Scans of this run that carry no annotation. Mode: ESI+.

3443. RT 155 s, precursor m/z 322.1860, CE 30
57.070[1.00];71.086[0.62];85.101[0.70];111.081[0.63];192.178[0.46].

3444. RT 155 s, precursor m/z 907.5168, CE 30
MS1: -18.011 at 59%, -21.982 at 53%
184.073[1.00];185.076[0.04];581.382[0.04].

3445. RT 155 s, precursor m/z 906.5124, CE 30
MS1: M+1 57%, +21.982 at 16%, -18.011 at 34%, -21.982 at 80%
184.073[1.00].

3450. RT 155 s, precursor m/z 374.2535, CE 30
88.112[1.00];109.065[0.50];109.101[0.57];125.096[0.57];169.085[0.65];184.074[0.59].

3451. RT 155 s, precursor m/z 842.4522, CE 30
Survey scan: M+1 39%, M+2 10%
99.080[0.13];155.107[0.08];171.102[0.19];184.073[1.00];225.112[0.43];240.293[0.04];328.765[0.04];337.132[0.04];341.198[0.10];395.207[0.11].

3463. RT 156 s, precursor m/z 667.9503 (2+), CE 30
166.159[0.06];184.073[0.32];184.169[0.19];202.107[0.08];284.185[0.05];302.196[0.04];375.767[0.06];385.270[0.10];476.319[0.12];476.819[0.06];485.281[0.06];517.356[0.21];517.856[0.12];567.361[0.04];617.909[0.05];618.407[0.05];667.951[1.00];768.467[0.05];868.549[0.11];869.555[0.05];1151.730[0.18];1152.735[0.12].

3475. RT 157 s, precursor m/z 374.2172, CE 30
69.070[0.38];88.112[1.00];97.065[0.63];111.044[0.51];184.073[0.90];242.051[0.48].

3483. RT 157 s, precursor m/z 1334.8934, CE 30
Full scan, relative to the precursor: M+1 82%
166.159[0.12];184.169[0.23];202.107[0.03];239.273[0.02];244.076[0.02];285.181[0.05];302.196[0.03];367.256[0.05];385.269[0.17];467.349[0.11];538.575[0.03];568.359[0.03];585.373[0.04];634.861[0.02];668.444[0.14];750.527[0.11];951.627[0.10];1033.702[0.10];1151.717[0.03];1234.803[0.05];1334.894[1.00].

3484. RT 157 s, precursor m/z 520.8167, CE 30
59.060[0.04];86.096[0.04];104.107[0.56];105.110[0.03];123.117[0.03];184.073[1.00];185.075[0.04];216.124[0.06];258.110[0.03];502.329[0.08].

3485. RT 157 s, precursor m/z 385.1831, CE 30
97.065[0.93];109.065[1.00];115.075[0.61];365.117[0.65].

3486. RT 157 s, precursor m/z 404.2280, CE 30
61.959[0.32];88.112[1.00];99.044[0.35];310.300[0.33];354.664[0.31].

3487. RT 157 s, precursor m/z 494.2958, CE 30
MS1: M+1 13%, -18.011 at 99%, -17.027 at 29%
88.112[1.00];98.752[0.95];99.044[0.96];122.831[0.92];172.738[0.94].

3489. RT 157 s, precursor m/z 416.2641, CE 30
59.060[0.59];70.887[0.48];88.112[0.68];101.059[0.58];119.086[1.00];123.079[0.58];257.983[0.48].

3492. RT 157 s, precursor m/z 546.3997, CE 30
119.085[0.04];184.073[1.00].

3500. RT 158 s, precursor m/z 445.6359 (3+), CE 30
140.166[0.12];184.134[0.16];184.169[0.24];193.140[0.15];202.108[0.40];234.177[0.24];241.258[0.12];284.185[0.17];284.684[0.17];334.728[0.97];335.229[0.49];375.764[0.14];412.272[0.27];412.607[0.24];445.636[1.00];485.285[0.21];576.368[0.33];576.872[0.30];585.376[0.59];586.379[0.27];667.389[0.12];1277.439[0.15].

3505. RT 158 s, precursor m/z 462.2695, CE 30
58.009[0.34];88.112[1.00];97.065[0.31];99.044[0.41];102.091[0.61];102.128[0.43];123.117[0.48].

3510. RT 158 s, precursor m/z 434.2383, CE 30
74.096[0.72];88.112[1.00];103.948[0.63];121.065[0.66];184.074[0.85].

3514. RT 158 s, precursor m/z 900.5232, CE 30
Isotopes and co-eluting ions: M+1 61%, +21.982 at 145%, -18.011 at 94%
125.000[0.03];184.073[1.00];185.077[0.04].

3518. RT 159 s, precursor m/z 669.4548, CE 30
102.091[0.06];184.073[1.00].

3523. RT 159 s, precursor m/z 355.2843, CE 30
50.980[0.67];51.020[0.63];109.101[0.93];123.080[0.82];184.073[1.00];238.270[0.77].

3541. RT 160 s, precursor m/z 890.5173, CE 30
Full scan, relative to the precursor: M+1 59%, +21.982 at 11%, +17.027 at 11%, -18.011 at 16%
184.073[1.00].

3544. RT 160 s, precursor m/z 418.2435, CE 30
74.096[0.59];88.112[1.00];97.065[0.66];101.077[0.52];121.101[0.47];123.080[0.63];140.083[0.49].

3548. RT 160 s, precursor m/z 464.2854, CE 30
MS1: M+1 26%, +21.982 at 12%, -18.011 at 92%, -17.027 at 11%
62.890[0.75];97.064[1.00];123.080[0.86];187.779[0.88];229.067[0.85];336.716[0.77].

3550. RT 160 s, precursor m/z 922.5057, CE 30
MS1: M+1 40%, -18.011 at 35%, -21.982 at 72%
184.073[1.00].

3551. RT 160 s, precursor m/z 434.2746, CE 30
51.989[0.68];73.004[0.67];97.065[1.00];196.865[0.71];306.331[0.65].

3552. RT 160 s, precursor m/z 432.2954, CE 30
88.112[1.00];119.085[0.84];120.022[0.28];159.176[0.27];417.126[0.34].

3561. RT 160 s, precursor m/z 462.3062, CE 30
88.112[1.00];99.044[0.50];102.128[0.74];163.083[0.51];183.899[0.46].

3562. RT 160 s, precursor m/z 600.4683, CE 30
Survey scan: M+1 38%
71.086[0.39];80.910[0.28];85.101[0.54];89.060[1.00];119.086[0.42];133.086[0.58];152.184[0.31];171.050[0.33];184.073[0.47];444.151[0.31].

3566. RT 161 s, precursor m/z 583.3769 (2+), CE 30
123.117[0.29];166.158[0.08];202.107[0.24];216.123[0.60];284.185[0.13];298.201[0.10];325.723[0.08];334.728[0.15];375.766[0.19];376.268[0.07];432.783[0.09];476.318[0.34];476.817[0.14];485.285[0.14];567.365[0.07];583.377[1.00];585.377[0.07];768.469[0.07];868.554[0.17];869.546[0.09];982.583[0.22];983.591[0.08].

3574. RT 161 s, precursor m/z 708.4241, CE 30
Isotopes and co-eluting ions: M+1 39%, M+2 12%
86.096[0.03];184.073[1.00].

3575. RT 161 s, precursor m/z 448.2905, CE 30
88.112[1.00];102.128[0.28];111.079[0.29];113.059[0.28];113.969[0.28];229.946[0.29];295.930[0.27];436.412[0.29].

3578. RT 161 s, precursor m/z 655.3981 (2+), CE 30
153.168[0.09];184.073[0.55];184.170[0.18];202.107[0.13];216.122[0.54];225.112[0.24];297.650[0.11];356.703[0.14];360.166[0.17];447.787[0.20];476.821[0.11];548.847[0.08];605.354[0.17];629.339[0.12];655.399[1.00];1012.601[0.19];1067.665[0.09].

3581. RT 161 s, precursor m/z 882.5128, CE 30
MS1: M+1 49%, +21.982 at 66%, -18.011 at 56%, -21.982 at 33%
104.107[0.03];184.073[1.00];185.077[0.04].

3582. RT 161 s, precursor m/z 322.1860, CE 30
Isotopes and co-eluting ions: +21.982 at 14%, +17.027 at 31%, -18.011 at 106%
55.996[0.79];58.986[0.81];89.946[0.86];93.069[1.00];95.999[0.78];97.064[0.93].

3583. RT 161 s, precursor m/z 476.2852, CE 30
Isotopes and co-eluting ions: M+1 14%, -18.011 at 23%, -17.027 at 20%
99.043[0.95];102.869[0.86];114.985[1.00];274.286[0.94].

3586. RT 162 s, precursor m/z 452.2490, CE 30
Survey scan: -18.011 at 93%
77.948[0.75];106.984[0.79];123.912[0.75];133.086[0.86];242.160[1.00];309.006[0.78];336.080[0.78];398.304[0.74];401.781[0.91].

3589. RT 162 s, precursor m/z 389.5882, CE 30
59.060[0.60];74.097[0.30];88.112[0.71];102.091[0.92];123.117[1.00];157.963[0.31];169.086[0.62];193.138[0.53];202.108[0.62];216.122[0.81].

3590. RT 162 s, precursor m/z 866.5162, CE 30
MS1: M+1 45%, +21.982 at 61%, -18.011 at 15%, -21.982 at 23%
184.073[1.00];185.077[0.03];866.506[0.03].

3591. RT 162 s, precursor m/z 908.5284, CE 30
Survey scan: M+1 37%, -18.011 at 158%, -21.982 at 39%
125.000[0.03];184.073[1.00];185.077[0.04].

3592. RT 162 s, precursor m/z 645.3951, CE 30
86.097[0.03];88.112[0.05];133.086[0.03];184.073[1.00];185.077[0.13];645.397[0.04].

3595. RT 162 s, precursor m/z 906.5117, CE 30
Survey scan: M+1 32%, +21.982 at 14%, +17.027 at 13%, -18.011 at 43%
184.073[1.00];185.077[0.04];723.446[0.04].

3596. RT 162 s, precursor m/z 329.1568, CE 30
51.236[0.97];71.879[0.94];87.677[0.86];92.547[0.83];142.697[0.89];239.597[1.00];255.121[0.97].

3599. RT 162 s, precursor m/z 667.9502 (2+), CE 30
166.159[0.05];184.073[0.18];184.169[0.21];202.107[0.09];284.185[0.04];285.182[0.04];302.196[0.06];375.767[0.09];385.270[0.09];476.317[0.14];476.818[0.07];485.284[0.05];517.356[0.21];517.857[0.12];617.904[0.06];618.409[0.05];667.951[1.00];768.470[0.04];868.553[0.11];869.558[0.04];1151.732[0.19];1152.731[0.10].

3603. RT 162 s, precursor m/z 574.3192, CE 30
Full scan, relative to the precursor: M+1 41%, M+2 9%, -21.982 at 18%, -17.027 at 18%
119.085[1.00];123.117[0.04];133.065[0.09];271.134[0.07];288.058[0.04];392.169[0.04];531.801[0.05].

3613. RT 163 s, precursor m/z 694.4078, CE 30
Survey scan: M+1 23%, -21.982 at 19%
86.096[0.04];184.073[1.00].

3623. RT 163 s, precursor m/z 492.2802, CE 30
63.051[0.82];88.112[0.87];102.128[1.00];135.836[0.72];214.142[0.79];306.383[0.81];399.797[0.75].

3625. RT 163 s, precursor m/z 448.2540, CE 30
59.060[0.34];83.048[0.33];86.881[0.34];88.112[1.00];99.044[0.55];101.060[0.40];123.080[0.51];169.090[0.32];172.810[0.34];231.246[0.35];259.077[0.34].

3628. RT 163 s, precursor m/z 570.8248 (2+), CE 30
123.117[0.25];133.086[0.20];159.066[0.07];202.108[0.16];216.123[1.00];217.127[0.09];242.140[0.06];284.187[0.06];284.685[0.06];322.176[0.06];346.149[0.11];356.705[0.09];371.229[0.07];391.746[0.08];429.221[0.05];463.762[0.27];464.269[0.12];499.301[0.05];570.826[0.22];629.335[0.12];843.455[0.19];844.463[0.09].

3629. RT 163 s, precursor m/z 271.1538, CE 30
50.141[0.89];65.401[0.94];95.744[0.87];101.060[1.00];162.528[0.93].

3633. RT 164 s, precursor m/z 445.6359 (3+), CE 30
141.072[0.07];184.133[0.08];184.169[0.16];202.107[0.31];234.178[0.20];284.186[0.22];284.685[0.34];285.186[0.11];334.727[1.00];335.229[0.27];345.243[0.07];385.273[0.08];412.274[0.18];445.637[0.92];485.286[0.20];576.369[0.33];576.872[0.23];585.375[0.59];586.378[0.21];605.511[0.07];628.413[0.14];869.564[0.07].

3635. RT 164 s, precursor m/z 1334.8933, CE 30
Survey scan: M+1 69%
166.159[0.09];184.169[0.30];202.107[0.06];285.180[0.07];302.195[0.04];367.258[0.04];385.269[0.16];413.495[0.02];467.348[0.13];568.360[0.03];585.377[0.03];668.447[0.13];750.526[0.10];951.628[0.11];963.684[0.02];1033.697[0.11];1034.686[0.02];1151.729[0.03];1234.801[0.07];1334.894[1.00].

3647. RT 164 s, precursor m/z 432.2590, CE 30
88.112[1.00];119.086[0.75];270.851[0.32];293.252[0.35].

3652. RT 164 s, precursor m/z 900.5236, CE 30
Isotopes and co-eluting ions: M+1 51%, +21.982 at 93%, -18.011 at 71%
184.073[1.00];185.078[0.04].

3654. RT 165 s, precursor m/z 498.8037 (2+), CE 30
123.080[0.11];123.117[0.24];125.099[0.10];202.107[0.20];216.123[1.00];218.375[0.10];284.686[0.17];384.749[0.11];384.813[0.10];391.743[0.52];392.245[0.23];485.284[0.15];498.804[0.30];699.404[0.21];700.409[0.13].

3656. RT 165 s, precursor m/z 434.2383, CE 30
59.060[0.79];88.112[1.00];97.064[0.87];115.075[0.70];190.017[0.61].

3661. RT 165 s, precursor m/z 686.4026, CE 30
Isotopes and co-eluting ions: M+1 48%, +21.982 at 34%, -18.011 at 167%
86.097[0.06];184.073[1.00];185.077[0.09];186.076[0.04];336.388[0.04];352.890[0.04];491.169[0.04];686.409[0.04].

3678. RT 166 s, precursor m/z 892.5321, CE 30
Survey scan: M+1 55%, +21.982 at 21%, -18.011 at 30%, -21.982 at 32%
184.073[1.00];185.076[0.05].

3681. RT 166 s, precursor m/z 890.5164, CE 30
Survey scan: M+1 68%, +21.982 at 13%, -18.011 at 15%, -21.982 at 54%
184.073[1.00].

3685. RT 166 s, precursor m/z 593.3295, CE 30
86.096[0.04];184.073[1.00].

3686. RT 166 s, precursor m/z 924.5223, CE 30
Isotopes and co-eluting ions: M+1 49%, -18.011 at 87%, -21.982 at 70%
184.073[1.00];185.077[0.05].

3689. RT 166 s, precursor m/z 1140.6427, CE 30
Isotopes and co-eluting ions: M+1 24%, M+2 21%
123.117[0.26];153.830[0.11];215.074[0.13];216.123[1.00];298.202[0.32];499.302[0.18];581.382[0.15];725.416[0.16];926.514[0.27];1140.644[0.71].

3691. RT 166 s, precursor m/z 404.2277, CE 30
54.006[0.44];57.934[0.49];59.060[0.54];88.112[1.00];218.206[0.44].

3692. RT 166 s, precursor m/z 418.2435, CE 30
88.112[1.00];99.044[0.75];115.075[0.52];123.080[0.71];182.112[0.48];191.952[0.52];236.064[0.51].

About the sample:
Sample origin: Caenorhabditis elegans
Mass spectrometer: Thermo Orbitrap ID-X Tribrid
Medium: NGM plates with OP50, 51 mM NaCl
Genotype: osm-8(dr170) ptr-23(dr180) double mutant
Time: day 1 adult
Method: positive mode lipidomics, C18
Material: whole worms (day 1 adults)
Sample: sample source: C.Elegans tissue
Dataset: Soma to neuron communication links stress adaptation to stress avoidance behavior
